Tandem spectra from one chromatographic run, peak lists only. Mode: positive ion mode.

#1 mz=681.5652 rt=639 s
(681.5647 100), (365.1373 26), (337.1047 13), (366.1411 6),
(678.4138 4), (679.5430 2), (338.1092 2), (679.4169 2),
(325.2137 2), (663.4504 2), (326.2124 1), (403.2581 1),
(677.3991 1), (678.5148 1)

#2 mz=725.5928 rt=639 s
(725.5898 100), (685.4371 6), (723.4940 4), (723.1705 2),
(723.5691 2), (706.4811 1), (706.8119 1), (284.2632 1),
(706.1489 1), (723.8264 1), (686.4438 1), (325.2225 1),
(722.5095 1), (722.6335 1)

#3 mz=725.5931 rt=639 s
(725.5923 100), (723.5005 6), (685.4388 5), (723.1617 4),
(723.8337 4), (706.1411 2), (87.0444 2), (686.4331 2),
(706.4836 2), (706.8182 2), (200.1197 2), (723.5756 1),
(722.5190 1), (283.2631 1)

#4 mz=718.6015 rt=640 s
(283.2628 100), (718.5948 100), (87.0427 22), (716.4987 17),
(284.2672 16), (403.2421 15), (715.5693 13), (715.4656 11),
(229.1421 10), (716.5798 10), (186.1339 9), (715.5127 8),
(99.1164 8), (215.1476 8)

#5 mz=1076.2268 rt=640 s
(1076.2230 100), (1073.7552 20), (1073.2521 19), (1074.2634 9),
(1053.2284 8), (87.0432 7), (117.0908 4), (1047.7311 4),
(475.2852 4), (1053.7177 4), (1074.0470 4), (229.1428 4),
(1052.6981 3), (1054.7159 3)

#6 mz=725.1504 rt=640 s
(725.1500 100), (723.5000 24), (87.0451 18), (685.4359 18),
(723.1649 17), (686.4453 13), (721.6376 13), (283.2618 11),
(721.5058 7), (723.5697 7), (233.1754 6), (284.2698 6),
(721.8503 5), (706.4893 5)

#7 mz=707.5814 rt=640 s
(707.5815 100), (365.1374 43), (705.8031 22), (705.4706 18),
(705.1785 17), (704.5065 11), (247.8353 11), (641.5135 11),
(366.1400 10), (704.9780 10), (679.4577 9), (409.2657 9),
(705.6059 9), (175.1338 8)

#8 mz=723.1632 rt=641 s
(283.2626 100), (720.6358 51), (685.4418 50), (87.0450 33),
(719.6006 30), (721.5006 26), (723.1646 26), (721.6291 25),
(719.5463 20), (81.0308 19), (200.1227 17), (233.1748 17),
(284.2646 16), (203.1293 10)

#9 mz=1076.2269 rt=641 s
(1076.2245 100), (1073.2509 17), (87.0453 13), (1073.7548 13),
(1074.2362 10), (1053.2350 7), (117.0906 6), (1052.7208 5),
(475.2934 4), (1047.7181 4), (203.1270 4), (261.1703 3),
(1059.0223 3), (923.8229 3)

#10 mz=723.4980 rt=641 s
(283.2640 100), (723.5045 76), (720.6309 71), (685.4318 52),
(721.6382 48), (721.5104 39), (87.0426 28), (284.2641 20),
(686.4489 20), (101.0724 14), (720.4926 14), (175.1352 13),
(719.5991 12), (203.1298 11)

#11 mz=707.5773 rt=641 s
(707.5771 100), (365.1356 39), (705.8033 21), (704.4827 13),
(366.1367 12), (705.4755 12), (705.5610 9), (704.8311 9),
(267.1733 7), (447.2888 7), (81.0309 6), (641.5091 6),
(642.5162 5), (117.0906 5)

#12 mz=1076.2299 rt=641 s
(1076.2206 100), (1073.7341 25), (1073.2455 18), (1074.2336 11),
(1054.7219 7), (87.0425 6), (1053.2319 5), (1074.2926 5),
(1053.7131 5), (1052.7271 4), (1065.9177 4), (258.0997 4),
(297.3414 3), (856.5492 3)

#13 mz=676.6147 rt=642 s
(283.2639 100), (365.1348 90), (337.1046 72), (676.6049 39),
(366.1411 29), (284.2673 18), (631.4009 14), (164.9185 11),
(673.5378 11), (673.5720 9), (232.9069 8), (361.2409 7),
(247.8313 7), (362.2407 7)

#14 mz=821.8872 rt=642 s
(821.8858 100), (820.2382 34), (819.5923 15), (803.2298 11),
(157.1009 8), (806.5475 8), (819.7645 8), (819.8860 8),
(804.5652 7), (818.9042 7), (803.5608 6), (785.4975 6),
(817.6430 6), (389.2497 5)

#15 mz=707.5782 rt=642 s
(707.5828 100), (365.1353 36), (705.4610 14), (705.8103 10),
(704.4790 6), (366.1410 6), (117.0910 5), (87.0448 5),
(273.1859 5), (447.3033 5), (705.1612 4), (705.5972 4),
(704.8316 4), (642.5085 4)

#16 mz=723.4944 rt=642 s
(283.2636 100), (721.6378 58), (720.6348 54), (87.0435 43),
(685.4323 32), (721.5096 31), (723.5004 31), (200.1212 19),
(175.1319 18), (284.2689 17), (686.4404 17), (710.1497 13),
(215.1483 11), (720.1701 10)

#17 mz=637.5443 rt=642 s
(637.5371 100), (101.0719 16), (635.5270 13), (312.2973 4),
(283.2620 4), (87.0419 4), (634.4484 3), (600.5646 3),
(426.2387 3), (299.1698 3), (586.9311 3), (579.5299 3),
(195.7978 3), (227.1479 3)

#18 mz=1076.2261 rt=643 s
(1076.2273 100), (1073.2491 18), (1073.7655 17), (1052.7301 8),
(1053.2234 7), (1074.2797 6), (1074.2421 6), (1053.7167 6),
(101.0734 5), (200.1131 5), (1072.7589 4), (87.0433 4),
(203.1250 3), (990.1702 3)

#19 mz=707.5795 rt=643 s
(707.5790 100), (365.1371 38), (705.8038 14), (704.4873 8),
(705.4464 8), (704.9809 7), (705.4850 7), (366.1387 7),
(117.0917 6), (641.5294 5), (447.2938 5), (704.8287 4),
(704.5822 4), (705.2385 4)

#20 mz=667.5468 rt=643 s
(667.5480 100), (665.5287 14), (81.0311 7), (665.4568 6),
(233.0817 6), (664.5713 6), (474.8150 4), (663.4276 4),
(590.3594 4), (664.2791 4), (560.5624 4), (365.1473 4),
(664.3604 4), (599.4282 4)

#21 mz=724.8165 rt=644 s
(724.8152 100), (87.0441 27), (685.4360 26), (721.6418 19),
(723.1636 17), (686.4415 17), (722.5150 15), (721.5034 12),
(284.2696 11), (233.1743 10), (283.2628 10), (722.1902 9),
(200.1198 8), (709.8097 7)

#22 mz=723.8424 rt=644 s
(283.2633 100), (720.6321 56), (685.4342 39), (721.6315 32),
(87.0447 30), (723.8351 30), (721.5020 18), (284.2654 17),
(686.4355 16), (117.0922 12), (721.8430 10), (470.3567 9),
(175.1345 8), (81.0327 8)

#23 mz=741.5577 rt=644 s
(741.5646 100), (401.2298 88), (673.5751 63), (739.5931 58),
(402.2330 39), (739.5078 25), (676.5862 24), (674.5722 23),
(738.4822 21), (309.2770 20), (738.5833 18), (738.6271 16),
(675.5921 15), (300.9149 11)

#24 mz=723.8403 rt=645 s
(283.2628 100), (685.4407 55), (720.6232 46), (87.0434 44),
(723.8349 43), (721.6347 30), (117.0887 19), (287.1826 16),
(720.5428 14), (686.4382 13), (284.2632 12), (215.1481 11),
(722.1751 11), (257.1630 10)

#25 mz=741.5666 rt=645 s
(401.2278 100), (741.5627 96), (673.5787 34), (739.6042 30),
(674.5814 27), (739.5369 25), (402.2359 19), (309.2757 12),
(738.4841 12), (403.2346 11), (396.3708 9), (377.2582 8),
(739.1903 8), (720.8746 7)

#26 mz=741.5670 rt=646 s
(741.5726 100), (401.2294 99), (739.6068 71), (673.5789 50),
(674.5735 37), (309.2867 27), (402.2382 21), (164.9171 20),
(738.8308 19), (738.4617 16), (676.5822 15), (337.1021 15),
(677.5839 13), (738.5989 12)

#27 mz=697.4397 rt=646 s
(629.4456 100), (630.4532 72), (694.5753 55), (695.5731 47),
(161.1360 37), (695.5139 36), (397.3723 36), (309.2756 35),
(694.5119 30), (398.3892 29), (675.4586 22), (309.2039 22),
(255.0629 21), (678.9653 20)

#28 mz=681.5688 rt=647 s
(681.5660 100), (365.1341 22), (337.1036 7), (366.1404 4),
(338.1065 3), (678.4156 2), (663.4427 1), (679.4143 1),
(679.5673 1), (284.2667 1), (325.2122 1), (679.4619 1),
(679.6434 1), (339.1126 1)

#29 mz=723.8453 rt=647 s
(283.2642 100), (685.4355 43), (723.8473 40), (87.0437 34),
(284.2685 31), (720.6371 30), (81.0307 25), (721.6487 23),
(721.5189 19), (686.4406 18), (721.8586 18), (117.0904 17),
(248.1630 15), (200.1228 15)

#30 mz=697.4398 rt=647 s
(629.4580 100), (233.0749 85), (695.5764 65), (87.0433 60),
(309.2789 55), (697.4453 50), (629.3983 43), (630.4507 40),
(694.5923 39), (694.4509 38), (695.5306 35), (309.3298 33),
(270.1640 32), (337.1067 29)

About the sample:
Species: Homo sapiens
MS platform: maXis
Material: feces
Title: Danone fermentation study
Repository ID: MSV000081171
